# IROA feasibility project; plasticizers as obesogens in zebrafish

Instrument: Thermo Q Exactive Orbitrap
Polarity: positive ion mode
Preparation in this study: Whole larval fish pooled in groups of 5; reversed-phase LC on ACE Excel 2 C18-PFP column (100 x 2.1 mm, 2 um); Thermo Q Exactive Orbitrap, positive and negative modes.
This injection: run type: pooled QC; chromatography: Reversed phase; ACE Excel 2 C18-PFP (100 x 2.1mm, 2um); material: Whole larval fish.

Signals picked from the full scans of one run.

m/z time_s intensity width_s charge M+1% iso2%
277.103 553 3.9e5 1 - - -
324.150 553 1.4e5 1 - - -
235.093 553 1.0e6 2 1 14 -
134.547 553 9.6e5 4 - - -
231.123 553 8.6e5 2 1 11 -
247.093 553 5.6e5 3 - - -
144.054 553 5.0e5 4 - - -
127.039 553 2.5e5 2 - - -
147.071 553 3.6e5 4 - - -
253.104 553 2.8e5 2 - - -
227.058 553 2.1e5 4 - - -
175.133 553 3.0e5 2 - - -
175.573 554 9.5e5 4 - - -
117.070 554 2.3e5 2 - - -
198.148 554 2.2e5 2 - - -
81.070 554 3.3e5 2 - - -
111.080 554 2.9e5 3 - - -
93.070 554 2.3e5 2 - - -
156.062 554 2.2e5 4 - - -
255.057 554 2.1e5 2 - - -
400.188 554 1.6e5 2 - - -
302.137 554 1.4e6 3 2 32 -
83.085 554 1.3e6 2 1 7 -
430.126 554 6.6e5 2 - - -
431.135 554 5.2e5 2 1 18 25
625.249 554 3.1e5 3 1 36 -
217.090 554 2.5e5 2 - - -
249.050 554 1.5e5 2 - - -
829.315 554 1.4e5 2 1 27 -
528.280 554 3.7e5 2 2 57 -
210.082 554 2.6e5 3 2 25 -
118.065 554 2.0e5 2 - - -
80.948 554 1.6e5 3 - - -
399.186 554 4.0e5 2 - - -
234.078 554 3.2e5 2 - - -
79.054 554 2.6e5 2 - - -
101.096 554 1.6e5 2 - - -
437.149 554 1.5e5 2 1 20 -
631.268 554 1.4e5 2 - - -
443.162 555 4.9e5 3 1 21 -
284.058 555 3.6e5 4 - - -
327.104 555 1.8e5 2 - - -
85.065 555 1.5e5 2 - - -
206.081 555 1.4e6 2 1 14 -
173.080 555 1.5e5 2 - - -
283.050 555 2.7e5 4 - - -
167.106 555 2.4e5 6 - - -
166.568 555 1.9e5 4 - - -
176.074 555 1.6e5 2 - - -
221.059 555 1.9e5 4 - - -
180.033 555 1.7e5 4 - - -
268.085 556 6.6e5 4 - - -
352.165 556 1.9e5 2 1 17 -
235.094 556 9.5e5 2 1 14 -
230.138 556 4.8e5 2 1 12 -
201.096 556 2.2e5 1 2 21 -
212.604 556 1.4e5 1 - - -
177.091 556 2.8e5 2 1 14 -
148.070 556 3.6e5 2 - - -
121.101 556 2.7e5 2 - - -
89.507 556 1.8e5 6 - - -
159.578 557 3.8e5 2 2 17 -
156.042 557 1.7e5 25 - - -
147.062 558 1.3e6 2 - - -
135.554 558 5.7e5 2 - - -
137.096 558 5.4e5 2 1 8 -
190.143 558 2.3e5 2 1 11 -
127.112 558 2.1e5 3 1 10 -
147.564 558 1.9e5 2 - - -
274.165 558 1.5e5 4 - - -
279.120 558 2.4e5 4 1 17 -
253.119 559 1.4e6 2 1 11 -
275.102 559 7.7e5 2 1 12 -
149.059 559 1.5e5 3 - - -
298.177 559 1.5e5 2 1 16 -
158.961 559 5.0e5 84 - - -
91.024 559 1.6e5 27 - - -
223.093 560 1.4e5 2 - - -
145.035 560 1.4e5 26 - - -
183.078 561 3.9e5 3 1 7 -
170.575 561 2.9e5 2 2 15 -
283.151 561 1.8e5 2 1 16 -
130.966 561 1.8e5 85 - - -
246.169 561 1.5e5 3 - - -
157.086 561 4.5e5 2 1 9 -
237.109 562 1.2e6 2 1 12 -
197.117 562 9.3e5 2 1 11 -
168.067 562 5.2e5 2 2 17 -
179.106 562 3.7e5 2 1 11 -
260.185 562 3.3e5 2 1 14 -
156.559 562 2.3e5 2 2 15 -
151.112 562 2.1e5 2 1 10 -
171.149 562 1.4e6 3 1 9 -
208.155 562 8.0e5 3 1 10 -
131.106 562 5.6e5 4 1 7 20
236.185 562 3.0e5 3 1 14 -
73.065 562 2.4e5 3 - - -
199.987 562 2.3e5 89 - - -
319.128 562 2.0e5 2 1 20 -
89.507 562 1.8e5 2 - - -
156.067 562 1.5e5 3 2 19 -
113.060 562 2.5e5 2 1 7 -
206.081 563 1.5e5 2 1 11 -
182.985 563 1.6e5 97 - - -
125.986 563 1.4e6 89 - - -
99.513 563 2.4e5 89 - - -
89.507 563 1.8e5 3 - - -
91.027 564 9.0e5 89 - - -
143.997 564 4.1e5 45 - - -
171.993 564 3.6e5 89 - - -
82.022 564 1.8e5 15 - - -
185.116 564 1.8e5 6 1 11 -
84.960 564 1.5e5 89 - - -
251.125 565 1.8e5 3 1 17 -
98.512 565 1.1e6 90 - - -
251.162 565 1.4e5 2 1 13 -
70.013 565 7.8e5 89 - - -
82.537 565 4.2e5 45 - - -
173.117 565 1.2e6 2 1 11 -
195.099 565 1.1e6 2 1 9 -
147.062 565 9.6e5 2 - - -
137.096 565 5.3e5 3 1 9 -
135.554 565 4.1e5 2 - - -
243.157 565 2.0e5 2 - - -
147.564 565 1.4e5 2 - - -
267.120 567 2.5e5 3 1 15 -
278.211 567 1.5e5 2 1 24 -
89.507 567 1.6e5 2 - - -
223.133 568 3.4e5 4 1 13 -
245.114 568 1.6e5 4 1 15 -
97.991 568 1.4e5 90 - - -
216.159 569 2.2e5 2 1 11 -
198.149 569 1.5e5 2 1 12 -
89.507 569 1.7e5 2 - - -
310.221 569 1.4e5 2 1 18 -
239.125 569 2.3e5 5 1 11 -
347.220 570 1.8e5 2 1 22 -
365.231 570 1.5e5 2 - - -
173.117 571 2.3e5 3 1 10 -
141.091 571 2.2e5 4 1 9 -
245.137 572 8.9e5 3 1 13 1
162.560 572 2.0e5 3 2 15 -
88.076 572 1.9e5 124 - - -
267.120 572 3.6e5 6 1 15 -
89.507 572 1.8e5 4 - - -
227.128 573 5.5e5 5 1 12 -
223.133 573 3.6e5 3 1 13 -
159.578 573 1.1e6 2 2 16 -
148.070 573 8.9e5 2 - - -
249.109 573 2.1e5 5 - - -
121.101 573 6.2e5 2 1 11 -
221.059 573 1.9e5 2 1 9 -
111.117 573 1.7e5 2 - - -
127.047 573 1.5e5 2 - - -
138.554 573 1.4e5 2 - - -
254.106 573 1.7e5 2 - - -
110.522 573 1.5e5 26 - - -
194.048 573 1.4e5 2 - - -
194.081 574 1.5e5 2 1 14 -
405.201 574 8.0e5 2 1 22 4
89.507 575 1.6e5 1 - - -
215.127 576 1.9e5 3 1 10 -
243.122 576 1.5e5 3 - - -
218.211 576 8.5e5 2 1 15 -
265.104 576 2.2e5 2 1 16 -
260.149 576 1.5e5 2 1 13 -
82.022 577 1.9e5 8 - - -
305.123 577 2.4e5 2 1 16 -
102.532 577 2.1e5 26 - - -
185.023 577 1.7e5 129 - - -
185.117 578 3.7e5 2 1 9 -
245.138 578 3.9e5 2 1 13 -
203.127 578 2.6e5 2 1 11 -
109.101 578 1.1e6 2 1 10 -
147.062 578 7.1e5 3 - - -
173.117 578 6.4e5 2 1 11 -
195.099 578 5.2e5 2 1 10 -
137.096 578 2.5e5 3 1 9 -
135.554 578 1.9e5 3 - - -
89.507 579 1.8e5 5 - - -
242.131 579 3.4e5 2 1 16 32
464.191 580 6.0e5 2 1 25 6
111.537 580 1.4e5 65 - - -
164.069 581 5.7e5 4 2 14 -
97.065 581 1.8e5 1 - - -
79.018 581 7.6e5 27 - - -
155.579 581 4.2e5 4 - - -
89.507 581 1.6e5 1 - - -
229.053 581 1.6e5 1 - - -
108.536 581 1.6e5 4 - - -
240.054 581 1.5e5 2 - - -
278.196 581 5.7e5 3 1 17 -
285.111 581 4.9e5 3 1 13 9
291.118 581 3.3e5 3 1 18 -
171.553 581 2.3e5 3 2 28 -
276.181 581 1.4e5 2 - - -
537.261 581 8.5e5 3 1 28 6
211.133 581 7.8e5 2 1 13 -
531.247 581 6.6e5 3 1 25 -
115.075 581 4.8e5 2 1 9 -
